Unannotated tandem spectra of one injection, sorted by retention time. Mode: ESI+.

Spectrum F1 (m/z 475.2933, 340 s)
251.0300 / 100;
307.0959 / 83;
363.1617 / 61;
252.0332 / 18;
364.1669 / 18;
308.0989 / 16;
419.2275 / 4;
104.9593 / 4;
309.0986 / 3;
325.1121 / 3;
269.0426 / 3;
365.1654 / 3;
174.9925 / 3;
420.2310 / 2

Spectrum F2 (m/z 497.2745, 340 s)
497.2754 / 100;
441.2103 / 48;
442.2127 / 12;
385.1463 / 9;
235.0359 / 5;
235.1054 / 5;
459.2204 / 5;
195.0599 / 4;
186.9728 / 4;
269.1235 / 4;
104.9601 / 4

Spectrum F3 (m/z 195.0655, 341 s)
138.0371 / 100;
195.0652 / 29;
110.0388 / 27;
123.0114 / 18;
83.0235 / 7;
109.0069 / 7;
139.0392 / 5;
98.0246 / 4;
154.0477 / 3;
70.0259 / 2;
124.0805 / 2

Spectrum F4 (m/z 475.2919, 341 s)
251.0290 / 100;
307.0958 / 83;
363.1616 / 57;
364.1650 / 21;
308.0991 / 17;
252.0322 / 15;
269.0414 / 4;
147.0902 / 3;
174.9928 / 3;
229.1368 / 3;
419.2263 / 2

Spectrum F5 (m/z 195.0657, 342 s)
138.0374 / 100;
195.0653 / 23;
110.0386 / 22;
123.0122 / 13;
83.0235 / 8;
98.0255 / 5;
109.0063 / 5;
111.0236 / 3;
154.0469 / 3;
139.0408 / 2

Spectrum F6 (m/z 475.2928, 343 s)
251.0291 / 100;
307.0955 / 72;
363.1609 / 45;
308.1005 / 16;
252.0324 / 15;
364.1674 / 10;
253.0314 / 4;
104.9574 / 3;
419.2249 / 3;
229.1345 / 2;
186.9719 / 2

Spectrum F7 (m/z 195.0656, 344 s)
138.0377 / 100;
110.0391 / 31;
195.0663 / 24;
123.0127 / 20;
83.0231 / 10;
139.0405 / 4;
69.0052 / 4;
109.0067 / 4;
70.0250 / 3;
98.0257 / 3;
154.0464 / 2;
124.0824 / 2

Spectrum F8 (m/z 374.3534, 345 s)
326.3305 / 100;
374.3552 / 51;
88.0395 / 25;
327.3352 / 21;
356.3400 / 8;
89.0445 / 6;
122.0488 / 6;
118.0555 / 5;
328.3332 / 5;
183.1237 / 5;
104.0206 / 4;
283.2498 / 4

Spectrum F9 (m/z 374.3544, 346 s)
326.3311 / 100;
374.3510 / 44;
88.0386 / 15;
167.0589 / 14;
327.3327 / 13;
118.0561 / 12;
244.1457 / 7;
147.0891 / 6;
104.9569 / 5

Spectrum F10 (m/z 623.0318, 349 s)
540.0031 / 100;
623.0315 / 78;
477.9849 / 42;
558.0149 / 31;
393.9617 / 29;
475.9886 / 25;
455.9805 / 21;
413.9681 / 17;
415.9644 / 17;
331.9430 / 15;
541.0053 / 13;
289.9293 / 11;
351.9492 / 9;
457.9795 / 7;
353.9442 / 7;
291.9256 / 7;
373.9529 / 6;
269.9219 / 6;
395.9572 / 5;
274.9164 / 5;
287.9328 / 5;
329.9462 / 5

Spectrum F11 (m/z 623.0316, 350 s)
540.0037 / 100;
623.0314 / 66;
477.9847 / 37;
558.0146 / 36;
475.9876 / 25;
393.9621 / 24;
455.9821 / 20;
415.9647 / 17;
413.9666 / 15;
331.9413 / 15;
351.9492 / 11;
541.0068 / 10;
289.9278 / 9;
457.9789 / 7;
291.9246 / 7;
269.9197 / 6;
333.9395 / 6;
395.9557 / 5;
287.9331 / 5;
478.9825 / 5;
353.9455 / 5;
290.9129 / 5

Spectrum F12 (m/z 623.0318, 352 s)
540.0031 / 100;
623.0319 / 69;
477.9838 / 40;
558.0145 / 31;
393.9626 / 29;
475.9887 / 26;
455.9822 / 22;
331.9411 / 19;
413.9695 / 15;
415.9649 / 11;
351.9492 / 11;
289.9288 / 9;
541.0052 / 8;
457.9768 / 8;
287.9338 / 7;
353.9441 / 6;
269.9215 / 6;
291.9243 / 5;
333.9384 / 5;
125.9609 / 5;
395.9583 / 5;
329.9461 / 5

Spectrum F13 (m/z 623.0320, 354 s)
540.0035 / 100;
623.0323 / 71;
477.9846 / 38;
558.0146 / 34;
475.9885 / 28;
393.9630 / 27;
455.9826 / 23;
331.9420 / 15;
413.9693 / 14;
415.9649 / 14;
351.9500 / 10;
289.9303 / 9;
541.0043 / 8;
269.9198 / 7;
457.9788 / 6;
291.9259 / 6;
329.9479 / 6;
287.9333 / 6;
395.9574 / 6;
290.9130 / 5;
333.9381 / 5;
352.9351 / 4

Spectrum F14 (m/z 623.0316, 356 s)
540.0035 / 100;
623.0325 / 76;
477.9841 / 37;
558.0150 / 32;
475.9876 / 26;
393.9628 / 23;
455.9816 / 18;
331.9413 / 15;
415.9644 / 14;
413.9685 / 13;
541.0060 / 11;
351.9495 / 10;
289.9297 / 9;
457.9803 / 7;
329.9462 / 6;
269.9236 / 5;
290.9120 / 5;
353.9456 / 5;
395.9593 / 4;
287.9324 / 4;
125.9612 / 4;
333.9389 / 4

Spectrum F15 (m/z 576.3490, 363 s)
223.1356 / 100;
211.1234 / 66;
183.1259 / 61;
251.1326 / 60;
178.1096 / 45;
110.0387 / 40;
326.1967 / 25;
224.1374 / 20;
461.2843 / 18;
116.0390 / 17;
229.1374 / 16;
576.3453 / 14;
184.1293 / 12;
252.1371 / 9;
212.1283 / 9;
179.1180 / 8;
519.2605 / 7;
138.0367 / 7;
70.0250 / 6;
226.0986 / 6;
245.1115 / 6;
195.0824 / 6

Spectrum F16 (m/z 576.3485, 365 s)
223.1360 / 100;
183.1261 / 58;
211.1228 / 55;
251.1330 / 50;
110.0387 / 32;
178.1100 / 21;
116.0407 / 17;
326.1964 / 14;
229.1385 / 13;
212.1258 / 11;
224.1372 / 10;
576.3421 / 10;
70.0281 / 8;
252.1362 / 8;
461.2782 / 7;
138.0391 / 6;
573.3589 / 6;
327.1989 / 5;
324.2173 / 5;
184.1278 / 5;
206.1069 / 5;
519.2599 / 5

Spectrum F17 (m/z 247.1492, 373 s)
124.0564 / 100;
148.0600 / 26;
120.0484 / 15;
125.0601 / 15;
165.0875 / 9;
103.0202 / 7;
154.0478 / 6;
83.0239 / 5;
107.0267 / 5

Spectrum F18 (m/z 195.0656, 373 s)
138.0370 / 100;
195.0662 / 25;
110.0390 / 25;
123.0116 / 12;
83.0222 / 9;
109.0059 / 6;
139.0431 / 4;
98.0261 / 3;
151.0693 / 3;
124.0826 / 2

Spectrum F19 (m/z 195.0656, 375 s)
138.0369 / 100;
110.0392 / 28;
195.0662 / 22;
123.0118 / 13;
83.0229 / 10;
109.0063 / 8;
69.0057 / 7;
98.0266 / 4;
154.0449 / 4;
111.0223 / 3;
139.0430 / 2;
81.0066 / 2;
97.0040 / 2

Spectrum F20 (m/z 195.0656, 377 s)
138.0379 / 100;
110.0388 / 29;
195.0657 / 29;
123.0118 / 28;
109.0050 / 6;
70.0259 / 5;
69.0062 / 5;
154.0484 / 4;
83.0230 / 4;
108.0358 / 4;
139.0389 / 3;
98.0263 / 2;
81.0071 / 2;
82.0174 / 2

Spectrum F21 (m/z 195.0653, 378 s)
138.0378 / 100;
110.0390 / 27;
195.0657 / 23;
123.0115 / 23;
83.0239 / 10;
109.0058 / 5;
139.0408 / 4;
154.0447 / 3;
111.0406 / 3;
124.0817 / 3;
98.0279 / 3;
70.0249 / 2

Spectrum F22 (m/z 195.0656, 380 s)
138.0377 / 100;
110.0387 / 32;
195.0656 / 28;
123.0121 / 16;
83.0231 / 9;
154.0463 / 5;
98.0227 / 4;
70.0246 / 4;
109.0076 / 4;
139.0366 / 4;
69.0057 / 3;
124.0803 / 2

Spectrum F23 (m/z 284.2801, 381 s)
284.2790 / 100;
178.1087 / 11;
110.0381 / 9;
102.0600 / 8;
116.0775 / 8;
97.0647 / 7;
95.0514 / 6

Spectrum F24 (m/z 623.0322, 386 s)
540.0030 / 100;
623.0315 / 73;
477.9842 / 47;
558.0157 / 39;
393.9622 / 29;
475.9895 / 25;
455.9804 / 24;
413.9711 / 15;
415.9644 / 13;
331.9415 / 12;
289.9287 / 11;
351.9491 / 10;
541.0054 / 9;
457.9803 / 9;
290.9125 / 7;
291.9247 / 6;
269.9232 / 6;
329.9439 / 6;
125.9619 / 6;
333.9392 / 5;
353.9448 / 5;
391.9656 / 5

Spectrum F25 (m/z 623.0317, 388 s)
540.0032 / 100;
623.0325 / 67;
477.9851 / 40;
558.0137 / 36;
393.9613 / 27;
475.9893 / 26;
415.9639 / 19;
455.9829 / 19;
413.9696 / 18;
331.9399 / 15;
351.9500 / 10;
541.0052 / 8;
125.9611 / 7;
289.9287 / 7;
457.9820 / 6;
329.9460 / 6;
373.9541 / 5;
287.9345 / 5;
478.9814 / 5;
311.9377 / 5;
245.9195 / 5;
349.9542 / 4

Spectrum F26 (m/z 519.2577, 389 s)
519.2568 / 100;
184.8653 / 11;
104.9587 / 11;
517.3785 / 4;
185.8653 / 4;
172.9534 / 3;
64.9366 / 3

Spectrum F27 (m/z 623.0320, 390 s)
540.0032 / 100;
623.0317 / 88;
477.9844 / 47;
558.0120 / 35;
393.9626 / 32;
475.9892 / 25;
455.9808 / 25;
415.9655 / 17;
413.9685 / 15;
331.9431 / 12;
541.0046 / 10;
351.9525 / 10;
289.9282 / 9;
457.9763 / 7;
290.9144 / 6;
291.9224 / 6;
311.9331 / 6;
352.9326 / 5;
349.9506 / 5;
329.9463 / 5;
287.9332 / 5;
373.9565 / 5

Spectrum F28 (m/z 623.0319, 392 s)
540.0030 / 100;
623.0320 / 78;
477.9838 / 40;
558.0153 / 31;
393.9618 / 24;
475.9885 / 22;
455.9817 / 21;
413.9695 / 17;
331.9423 / 15;
415.9646 / 14;
541.0059 / 11;
351.9492 / 9;
289.9294 / 6;
478.9827 / 6;
269.9219 / 5;
559.0154 / 5;
125.9617 / 5;
391.9620 / 5;
287.9317 / 5;
333.9408 / 5;
311.9302 / 5;
373.9537 / 4

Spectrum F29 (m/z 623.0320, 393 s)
540.0038 / 100;
623.0324 / 81;
477.9850 / 44;
558.0132 / 34;
455.9818 / 28;
475.9891 / 24;
393.9628 / 22;
415.9659 / 17;
413.9695 / 16;
331.9420 / 13;
351.9500 / 13;
541.0063 / 11;
289.9294 / 8;
269.9238 / 7;
457.9779 / 6;
478.9787 / 6;
395.9574 / 5;
353.9444 / 5;
248.9623 / 5;
290.9131 / 4;
329.9475 / 4;
373.9560 / 4

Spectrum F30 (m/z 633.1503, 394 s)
633.1508 / 100;
329.2300 / 34;
330.2307 / 8;
228.9630 / 7;
172.9563 / 6;
357.0588 / 6;
224.0478 / 5;
244.1082 / 5;
360.0204 / 5;
223.0422 / 5;
299.0499 / 5;
356.0626 / 5;
284.9998 / 5;
227.0210 / 5;
361.0088 / 4

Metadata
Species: Paenibacillus
Mass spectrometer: impact HD
Preparation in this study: Culture extracts by C18 SPE eluted with methanol; UltiMate 3000 UPLC, Kinetex C18 column (50x2.1 mm), Bruker maXis Impact Q-TOF, ESI positive mode.
Sample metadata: medium: BHI; material: bacterial culture extract; treatment: coffee extract; time: 48 h
Dataset: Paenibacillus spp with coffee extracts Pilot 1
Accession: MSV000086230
